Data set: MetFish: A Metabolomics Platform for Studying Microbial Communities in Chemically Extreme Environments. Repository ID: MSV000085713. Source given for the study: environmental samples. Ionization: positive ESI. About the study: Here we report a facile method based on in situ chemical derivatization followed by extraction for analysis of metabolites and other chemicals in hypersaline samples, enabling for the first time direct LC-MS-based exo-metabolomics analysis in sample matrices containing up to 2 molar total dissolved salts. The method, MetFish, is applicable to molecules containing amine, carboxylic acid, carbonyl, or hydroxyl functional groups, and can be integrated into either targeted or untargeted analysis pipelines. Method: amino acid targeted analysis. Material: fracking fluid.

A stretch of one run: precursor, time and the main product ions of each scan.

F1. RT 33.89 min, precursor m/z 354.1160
235.0487 100%
234.0411 11%
220.0251 4%
203.0943 17%
189.9908 17%
174.0916 9%
172.1081 3%
171.1045 37%
160.0758 4%
57.0708 4%

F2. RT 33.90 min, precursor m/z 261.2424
226.0988 3%
225.0976 22%
209.1025 5%
207.0872 9%
172.0139 7%
171.0143 100%
155.0193 17%
153.0037 36%
137.0088 8%
107.0707 4%
89.0604 6%
57.0708 3%

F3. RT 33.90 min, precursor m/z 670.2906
419.2292 15%
391.2461 9%
390.2394 34%
374.2441 10%
335.1716 22%
307.1873 15%
306.1815 99%
289.1787 22%
279.1092 14%
251.1141 13%
250.1062 11%
174.0917 10%
172.1157 10%
57.0707 100%

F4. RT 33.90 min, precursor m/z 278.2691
264.0930 11%
261.1699 8%
225.0976 100%
209.1028 22%
207.0869 41%
172.0760 5%
171.0142 86%
157.0889 4%
155.0192 14%
153.0037 43%
149.0240 5%
137.0087 8%

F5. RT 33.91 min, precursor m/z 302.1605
279.1812 16%
240.2325 17%
226.0986 8%
225.0976 76%
209.1028 15%
207.0871 27%
172.1156 10%
172.0140 6%
171.0143 100%
155.0193 15%
153.0036 34%
137.0085 6%
116.0533 10%
57.0707 7%

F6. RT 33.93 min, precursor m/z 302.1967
279.1812 5%
240.2326 13%
226.0983 4%
225.0977 44%
209.1027 10%
207.0871 16%
172.1160 5%
172.0139 8%
171.0143 100%
155.0193 19%
153.0037 40%
137.0088 8%
116.0533 6%
57.0707 7%

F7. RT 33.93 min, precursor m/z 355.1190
236.0516 11%
235.0488 100%
234.0408 10%
220.0253 6%
203.0941 5%
189.9910 19%
171.1045 12%
57.0708 4%

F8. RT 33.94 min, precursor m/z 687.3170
419.2293 16%
390.2393 38%
335.1723 23%
306.1817 86%
289.1788 8%
279.1090 14%
251.1137 13%
250.1065 11%
235.0478 13%
204.0878 16%
174.0917 10%
172.1157 37%
116.0533 30%
57.0707 100%

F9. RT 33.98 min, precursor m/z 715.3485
419.2296 16%
391.0060 28%
390.2393 66%
389.0095 32%
352.1740 10%
351.1666 20%
335.1717 27%
307.1852 10%
306.1816 100%
279.1093 17%
251.1141 11%
250.1064 12%
172.1159 32%
116.0534 15%

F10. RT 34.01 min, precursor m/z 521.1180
381.1407 4%
353.1029 6%
322.1190 7%
321.1258 34%
320.1227 100%
311.0619 7%
300.0623 7%
299.0622 40%
281.0514 4%
256.1606 16%
241.1371 13%
226.0435 4%
225.0432 32%
223.0640 36%

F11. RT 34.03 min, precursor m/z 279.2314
264.0934 8%
261.1703 8%
226.0986 11%
225.0976 100%
209.1027 21%
208.0884 3%
207.0870 36%
172.0757 4%
172.0139 6%
171.0143 88%
155.0193 16%
153.0037 43%
149.0236 4%
137.0088 9%

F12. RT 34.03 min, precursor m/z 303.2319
303.2327 9%
279.1810 9%
226.0990 25%
225.0977 57%
212.2377 10%
209.1029 12%
208.0885 8%
207.0871 21%
173.0104 8%
172.0139 20%
171.0143 100%
155.0194 16%
153.0037 25%
91.0549 10%

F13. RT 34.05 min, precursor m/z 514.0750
347.0891 7%
315.1120 11%
314.1087 100%
265.1333 4%
250.1469 22%
235.1232 17%

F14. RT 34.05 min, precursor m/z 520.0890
353.1026 7%
321.1260 9%
320.1226 100%
319.1208 4%
299.0616 7%
271.1475 5%
256.1606 23%
241.1373 19%
225.0432 7%
223.0645 4%

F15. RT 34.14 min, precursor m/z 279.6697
264.0926 7%
261.1702 7%
226.0985 15%
225.0976 100%
209.1028 21%
208.0878 6%
207.0869 40%
172.0140 8%
171.0142 93%
157.0892 5%
155.0192 15%
154.0034 5%
153.0036 49%
137.0087 13%

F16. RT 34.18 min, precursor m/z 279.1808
279.1808 8%
264.0932 7%
226.0987 6%
225.0976 56%
209.1028 11%
207.0870 22%
172.0757 5%
172.0141 7%
171.0142 100%
157.0888 4%
155.0194 17%
154.0027 4%
153.0037 45%
137.0087 10%

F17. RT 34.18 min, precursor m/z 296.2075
280.1832 10%
279.1809 74%
261.1700 20%
226.0982 10%
225.0976 100%
209.1028 19%
207.0869 34%
172.0140 4%
171.0142 42%
155.0195 6%
153.0038 18%
137.0086 4%

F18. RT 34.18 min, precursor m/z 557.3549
391.2514 5%
280.1824 10%
279.1809 77%
267.0899 3%
261.1703 20%
229.0018 9%
226.0991 8%
225.0976 100%
213.0063 3%
209.1029 21%
207.0871 34%
171.0143 49%
155.0190 6%
153.0037 15%

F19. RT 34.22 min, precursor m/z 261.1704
225.0976 12%
207.0871 4%
172.0140 7%
171.0143 100%
155.0192 19%
153.0037 37%
137.0086 8%

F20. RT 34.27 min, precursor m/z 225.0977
225.0970 30%
207.0869 7%
172.0140 8%
171.0142 94%
169.9895 18%
168.9971 24%
167.9940 100%
155.0193 15%
153.0037 16%
57.0707 5%

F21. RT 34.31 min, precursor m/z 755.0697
430.9875 17%
245.9174 7%
227.9069 11%
173.1192 6%
172.1157 100%
128.1438 10%
116.0534 38%

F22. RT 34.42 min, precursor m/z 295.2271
279.1810 100%
261.1703 25%
225.0977 63%
209.1027 12%
207.0871 23%
171.0142 15%
153.0038 6%
150.0269 4%
149.0234 4%

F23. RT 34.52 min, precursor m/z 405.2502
326.1780 13%
325.1705 5%
311.1547 5%
282.1281 4%
172.1080 9%
171.1045 100%
170.0968 4%

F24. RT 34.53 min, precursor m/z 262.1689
226.0987 5%
225.0976 22%
209.1028 4%
207.0864 8%
173.0102 6%
172.0141 15%
171.0142 100%
155.0192 18%
154.0037 5%
153.0037 30%
143.9971 5%
137.0089 5%
57.0708 5%

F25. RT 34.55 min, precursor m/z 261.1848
261.1855 17%
225.0975 25%
209.1024 4%
207.0867 10%
172.0141 7%
171.0143 100%
155.0192 19%
153.0038 30%
137.0088 6%
57.0707 3%

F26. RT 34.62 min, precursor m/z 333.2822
257.0209 3%
167.9892 6%
166.9861 100%
165.9783 5%

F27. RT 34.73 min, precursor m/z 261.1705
243.2115 4%
225.0976 19%
207.0874 7%
206.1260 5%
205.1227 53%
172.0142 7%
171.0143 100%
167.9940 4%
162.0077 5%
155.0193 17%
153.0036 19%
143.9972 5%
95.0861 4%
57.0706 6%

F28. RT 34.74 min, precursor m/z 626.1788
327.1496 79%
313.1333 31%
312.1261 33%
299.1546 30%
289.1790 15%
284.1046 19%
283.0994 100%
256.1124 22%
254.0963 15%
236.0743 29%
203.0964 16%
187.0995 55%
174.0918 14%
171.1044 16%

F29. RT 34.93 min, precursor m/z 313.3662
313.3663 12%
260.0381 19%
236.0748 9%
204.0981 10%
203.0945 79%
188.1028 11%
187.0995 92%
175.0986 13%
174.0917 40%
172.1077 11%
172.0760 16%
171.1045 100%
160.0759 19%
132.0812 12%

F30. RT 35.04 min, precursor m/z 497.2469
469.3397 3%
422.1987 6%
421.1936 100%
359.2471 14%
341.2372 14%
331.9560 3%
236.0756 3%
184.0742 4%
174.0909 4%
172.1156 5%
133.0866 4%
123.0809 4%
89.0604 14%
69.0705 4%

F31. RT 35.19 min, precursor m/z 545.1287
344.0267 6%
326.0162 14%
252.0689 4%
173.1193 4%
172.1157 100%
116.0533 23%
89.0605 4%

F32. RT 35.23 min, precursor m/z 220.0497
173.1191 6%
172.1157 90%
161.0124 5%
117.0572 3%
116.0533 100%
59.9911 19%
57.0707 40%

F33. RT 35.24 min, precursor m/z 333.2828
257.0203 3%
167.9894 6%
166.9861 100%
165.9782 5%

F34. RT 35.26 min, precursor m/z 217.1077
217.1066 83%
199.0975 9%
176.9851 15%
173.0811 98%
155.0705 100%
129.0702 11%
129.0549 21%
111.1174 31%
111.0446 52%
89.0603 24%
71.0863 9%
69.0707 40%
57.0708 10%
55.0551 10%

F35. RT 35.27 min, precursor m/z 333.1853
257.0204 4%
167.9893 6%
166.9860 100%
165.9782 5%

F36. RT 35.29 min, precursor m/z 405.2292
391.1435 20%
390.1404 100%
325.2718 13%
172.1070 6%
171.1045 79%
170.0966 4%

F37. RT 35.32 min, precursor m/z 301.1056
279.0649 25%
241.2359 11%
240.2325 100%
203.0944 14%
174.0916 9%
171.1046 8%
171.0144 3%
165.9782 15%
160.0758 4%
109.1017 4%
95.0862 4%
83.0862 4%
69.0706 4%
57.0707 5%

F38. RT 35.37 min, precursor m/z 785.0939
173.1190 9%
172.1157 100%
116.0533 86%
59.9911 18%
57.0707 30%

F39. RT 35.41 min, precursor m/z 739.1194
401.0241 9%
356.1321 6%
173.1191 5%
172.1158 100%
116.0534 57%
59.9911 12%
57.0707 19%

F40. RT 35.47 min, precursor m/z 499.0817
423.1947 3%
422.1961 8%
360.2513 3%
249.0235 9%
248.0202 100%
234.0587 10%
203.0929 5%
202.0866 6%
174.0917 31%
172.1156 4%
170.0968 9%
146.0969 4%
131.0493 3%
57.0708 5%

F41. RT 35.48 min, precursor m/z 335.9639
335.9633 52%
259.0152 3%
199.9458 4%
170.9774 3%
169.9851 15%
168.9817 100%
167.9890 22%
167.9737 4%
166.9861 97%
165.9783 5%
151.0967 4%
116.0533 10%
89.0604 4%
88.0222 3%

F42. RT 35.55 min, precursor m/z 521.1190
300.0623 10%
299.0621 58%
281.0507 5%
227.0225 5%
225.0432 40%
224.0651 5%
223.0639 48%
167.0553 6%
145.1225 9%
73.0656 100%

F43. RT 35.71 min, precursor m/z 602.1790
368.1194 26%
304.1574 7%
287.1552 13%
236.0717 13%
235.0665 100%
234.0582 7%
218.0637 8%
203.0945 37%
186.0918 20%
174.0917 36%
171.1045 17%
170.0969 8%
160.0763 8%
134.0604 16%

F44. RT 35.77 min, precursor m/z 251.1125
251.1111 16%
237.0618 15%
236.0882 9%
236.0618 100%
235.0951 3%
171.1044 7%
170.0966 4%

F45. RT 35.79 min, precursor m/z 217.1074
217.1065 77%
199.0967 11%
176.9849 22%
173.0812 93%
155.0705 100%
142.9965 13%
132.9949 9%
129.0550 23%
111.1173 39%
111.0446 62%
101.0603 12%
89.0603 23%
69.0707 44%
57.0707 13%

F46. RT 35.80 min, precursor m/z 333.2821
257.0203 4%
197.9506 3%
167.9892 8%
166.9861 100%
165.9782 5%

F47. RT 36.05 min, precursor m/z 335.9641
335.9636 24%
322.0597 8%
289.0795 17%
174.0915 6%
172.0762 6%
171.1044 20%
170.0965 5%
169.9853 17%
168.9818 100%
167.9891 21%
167.9738 6%
166.9861 95%
165.9783 6%
84.0815 5%

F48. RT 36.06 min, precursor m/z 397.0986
204.0980 12%
203.0945 65%
188.0707 5%
175.0979 10%
174.0918 28%
172.1078 22%
171.1046 100%
160.0760 17%
156.0809 3%
132.0811 8%

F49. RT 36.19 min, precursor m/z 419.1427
419.1416 21%
404.1197 7%
340.1571 5%
270.1731 4%
203.0947 9%
203.0756 30%
202.0688 100%
174.0916 5%
172.1158 4%
171.1045 6%
149.0235 6%
116.0533 4%
71.0863 5%

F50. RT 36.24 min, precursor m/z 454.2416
454.2419 37%
237.0775 8%
236.0744 100%
204.0878 11%
203.0944 4%
174.0916 6%
172.1162 5%
171.1045 4%
116.0534 5%

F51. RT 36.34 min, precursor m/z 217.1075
217.1066 88%
199.0969 11%
176.9847 12%
173.0811 100%
155.0705 87%
142.9964 12%
129.0697 8%
129.0551 25%
111.1173 45%
111.0445 51%
101.0603 13%
89.0603 20%
69.0707 43%
57.0707 11%

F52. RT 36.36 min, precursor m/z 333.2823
257.0208 4%
167.9894 6%
166.9861 100%
165.9784 5%

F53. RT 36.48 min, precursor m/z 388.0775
204.0976 9%
203.0944 100%
188.0707 6%
175.0992 12%
174.0916 44%
172.1068 4%
171.1045 56%
160.0760 23%
158.0968 3%
132.0811 11%
110.0718 4%
57.0707 4%

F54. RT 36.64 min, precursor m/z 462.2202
422.1972 15%
421.1935 100%
359.2477 31%
359.0270 5%
341.2373 24%
339.2213 6%
315.2210 9%
299.0615 19%
245.2593 4%
225.0431 9%
223.0639 17%
167.0551 5%
91.0582 5%
71.0862 6%

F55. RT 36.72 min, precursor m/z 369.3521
324.3271 5%
289.0801 8%
204.0795 4%
203.0764 41%
202.0689 100%
188.0533 5%
171.1045 14%
109.1017 3%
95.0862 4%
71.0865 4%
57.0707 3%

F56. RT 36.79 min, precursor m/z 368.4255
368.4259 100%
324.3273 2%
289.0799 5%
203.0766 26%
202.0689 77%
188.0532 3%
171.1047 8%
147.1171 3%
109.1017 4%
95.0860 3%
71.0862 2%

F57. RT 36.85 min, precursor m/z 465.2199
465.2200 100%
403.2736 24%
386.2668 11%
385.2629 94%
383.2474 15%
360.2530 5%
359.2477 45%
341.2361 36%
316.2252 5%
315.2210 66%
297.2107 16%
289.2041 5%
271.1940 29%
57.0705 11%

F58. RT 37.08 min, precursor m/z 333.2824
257.0204 4%
167.9892 7%
166.9861 100%
165.9784 6%

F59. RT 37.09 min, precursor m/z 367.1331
367.1363 20%
349.3195 6%
197.0601 38%
174.0819 17%
173.0796 100%
172.1077 24%
172.0760 81%
171.1040 19%
167.9942 6%
158.0925 19%
157.0889 14%
130.1506 8%
129.1471 47%
128.1438 63%

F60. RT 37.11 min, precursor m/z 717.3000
703.4482 7%
674.5872 6%
566.3238 7%
364.2129 21%
363.2112 48%
281.0491 5%
172.0751 10%
156.1388 55%
130.0275 7%
83.9626 7%
57.0707 100%
